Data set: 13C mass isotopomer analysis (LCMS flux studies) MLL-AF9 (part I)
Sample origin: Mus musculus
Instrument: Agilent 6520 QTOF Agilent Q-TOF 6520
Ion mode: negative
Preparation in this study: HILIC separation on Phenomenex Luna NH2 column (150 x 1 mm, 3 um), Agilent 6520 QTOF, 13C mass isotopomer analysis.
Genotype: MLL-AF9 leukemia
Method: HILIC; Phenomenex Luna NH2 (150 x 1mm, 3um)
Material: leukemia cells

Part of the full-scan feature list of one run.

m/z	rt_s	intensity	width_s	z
911.563	386	3.9e3	76	-
274.049	387	1.4e3	17	-
271.099	388	3.2e3	120	-
128.034	388	2.3e3	47	-
672.617	388	1.3e3	30	-
701.517	389	1.9e3	10	-
359.115	390	2.0e3	102	-
843.573	391	2.4e3	13	-
943.509	391	2.3e3	39	-
864.559	391	1.3e3	7	-
141.016	392	1.3e3	34	-
479.174	393	1.8e3	34	-
407.158	394	1.5e3	44	-
945.509	394	1.2e3	40	-
580.079	395	1.3e3	30	-
889.598	396	1.9e3	6	-
944.512	396	1.3e3	41	-
805.987	398	4.8e3	4	-
131.053	398	2.5e3	40	-
981.016	398	1.4e3	7	-
258.922	399	1.6e3	11	-
277.118	399	1.2e3	14	-
811.525	400	1.8e3	94	-
395.094	400	1.2e3	30	-
826.551	401	1.5e3	8	-
130.992	401	1.4e3	122	-
838.546	402	2.1e3	50	-
135.032	402	1.9e3	42	-
821.638	402	1.9e3	27	-
249.030	404	4.5e3	18	-
207.068	404	4.5e3	330	-
303.050	404	2.2e3	34	-
321.074	404	1.7e3	56	-
850.494	405	2.8e3	68	1
227.200	405	1.8e3	36	-
407.154	405	1.5e3	37	-
824.639	405	1.4e3	23	1
715.184	405	1.2e3	154	1
345.094	407	2.0e3	14	-
479.174	408	1.5e3	54	-
678.542	408	1.2e3	6	-
128.035	409	2.0e3	26	-
303.053	409	1.9e3	23	-
268.075	411	2.2e3	46	-
171.137	411	2.2e3	123	-
391.290	411	2.2e3	4	1
852.506	411	2.1e3	10	-
778.564	411	1.2e3	19	-
517.148	412	1.6e3	109	-
679.543	412	1.3e3	13	-
395.089	412	1.3e3	20	-
796.537	415	3.9e3	69	-
599.231	415	3.5e3	107	-
121.029	415	2.4e3	39	-
158.081	415	1.3e3	35	-
141.016	415	1.2e3	39	-
763.522	416	1.2e3	35	-
235.180	417	1.9e3	37	-
395.093	417	1.2e3	23	-
197.081	418	1.8e3	11	-
800.528	418	1.6e3	42	-
197.079	419	1.5e3	7	-
768.535	421	2.8e3	28	-
822.628	421	2.8e3	60	1
289.059	421	2.6e3	96	-
235.181	421	1.9e3	33	-
275.105	421	1.2e3	15	-
843.588	422	3.7e3	65	1
217.022	422	1.2e3	10	-
177.024	423	3.9e3	10	-
740.518	423	1.2e3	26	1
271.151	423	1.2e3	38	-
249.029	424	4.4e3	6	-
391.287	424	2.4e3	45	1
181.069	424	1.6e3	10	-
316.113	425	2.7e3	10	-
762.517	425	2.2e3	75	-
600.234	425	1.5e3	104	-
693.325	426	2.6e3	12	1
466.160	426	2.0e3	22	-
171.138	426	2.0e3	40	-
515.278	426	1.5e3	24	-
293.160	426	1.4e3	11	-
824.629	426	1.3e3	17	-
826.580	427	2.1e3	23	-
516.153	427	1.2e3	37	-
406.168	428	2.6e3	10	-
173.118	428	1.5e3	15	-
173.115	429	1.6e3	12	-
525.140	429	1.2e3	11	-
241.118	430	4.6e3	11	-
822.619	430	2.4e3	6	-
176.043	430	2.0e3	39	-
193.053	430	1.2e3	55	-
289.061	431	2.1e3	8	-
720.495	431	1.8e3	84	1
144.103	431	1.7e3	8	-
820.633	432	3.8e3	58	-
152.003	432	1.2e3	13	-
214.144	433	2.7e3	11	-
832.516	433	1.3e3	25	1
831.285	433	1.3e3	106	-
187.108	436	1.7e3	9	-
265.120	436	1.7e3	5	-
523.109	436	1.4e3	66	-
788.535	436	1.3e3	23	-
689.620	436	1.2e3	49	-
749.533	437	4.6e3	92	-
293.080	437	1.7e3	5	-
251.101	437	1.3e3	6	-
285.100	438	3.7e3	17	-
824.641	438	1.8e3	40	1
515.275	438	1.7e3	7	-
196.027	438	1.4e3	12	-
359.115	438	1.3e3	22	-
806.511	439	3.9e3	28	1
221.091	439	2.1e3	16	-
828.576	439	1.9e3	20	-
822.630	440	3.1e3	26	-
326.034	440	2.1e3	78	-
838.546	440	1.5e3	39	-
330.079	440	1.3e3	31	-
407.153	440	1.2e3	15	-
750.546	441	3.4e3	95	-
633.490	441	3.0e3	27	-
243.083	441	1.4e3	43	-
679.507	441	1.2e3	8	-
821.634	442	2.6e3	62	-
293.074	442	1.6e3	12	-
678.543	442	1.6e3	38	-
256.236	442	1.2e3	62	-
882.572	443	3.6e3	22	-
515.278	443	1.7e3	29	-
873.564	443	1.4e3	20	-
331.103	443	1.3e3	12	-
560.467	443	1.2e3	54	-
639.210	443	1.2e3	54	-
890.624	444	2.9e3	115	-
739.523	445	2.5e3	22	-
702.532	445	1.5e3	15	-
401.051	445	1.4e3	8	-
382.112	446	1.8e3	21	-
389.303	446	1.4e3	41	-
790.571	446	1.3e3	12	-
852.603	446	1.2e3	12	-
701.510	447	3.4e3	91	-
443.235	447	1.8e3	8	-
677.488	448	3.5e3	9	-
599.499	448	2.7e3	105	-
79.957	448	2.5e3	18	-
597.527	448	2.2e3	83	-
368.246	448	2.0e3	58	-
883.570	448	1.7e3	21	1
248.042	448	1.3e3	11	-
907.587	449	3.5e3	22	1
678.457	449	3.0e3	78	-
289.055	449	1.9e3	8	-
286.977	449	1.7e3	14	-
273.000	449	1.5e3	13	-
669.600	449	1.3e3	43	-
631.138	449	1.2e3	13	-
466.158	450	1.4e3	7	-
331.098	450	1.3e3	27	-
891.598	451	3.7e3	21	1
499.049	451	3.7e3	11	1
841.572	452	2.7e3	19	-
183.962	452	2.0e3	23	-
815.557	452	1.4e3	22	-
596.524	453	4.8e3	90	-
871.677	453	1.7e3	29	-
231.134	453	1.5e3	24	-
288.065	453	1.3e3	5	-
181.965	454	4.7e3	24	-
827.604	454	2.2e3	78	-
702.523	455	1.9e3	8	1
536.504	455	1.4e3	55	-
329.091	457	1.9e3	39	-
688.502	457	1.2e3	5	-
677.539	458	2.3e3	8	-
227.103	458	1.5e3	34	-
401.045	458	1.3e3	48	-
790.565	458	1.2e3	28	-
823.627	459	1.6e3	36	-
248.044	459	1.4e3	11	-
216.121	459	1.3e3	24	-
873.448	460	2.3e3	28	1
726.525	462	4.5e3	80	-
677.490	462	2.4e3	7	-
443.235	463	1.9e3	19	-
466.144	463	1.5e3	15	-
844.569	464	2.2e3	51	-
271.100	464	2.1e3	8	-
132.012	464	2.1e3	20	-
423.093	464	1.3e3	28	-
826.600	465	3.7e3	85	-
261.133	465	1.7e3	16	-
187.107	466	3.0e3	25	-
465.143	466	2.8e3	9	-
391.290	466	1.8e3	13	-
171.137	466	1.7e3	52	-
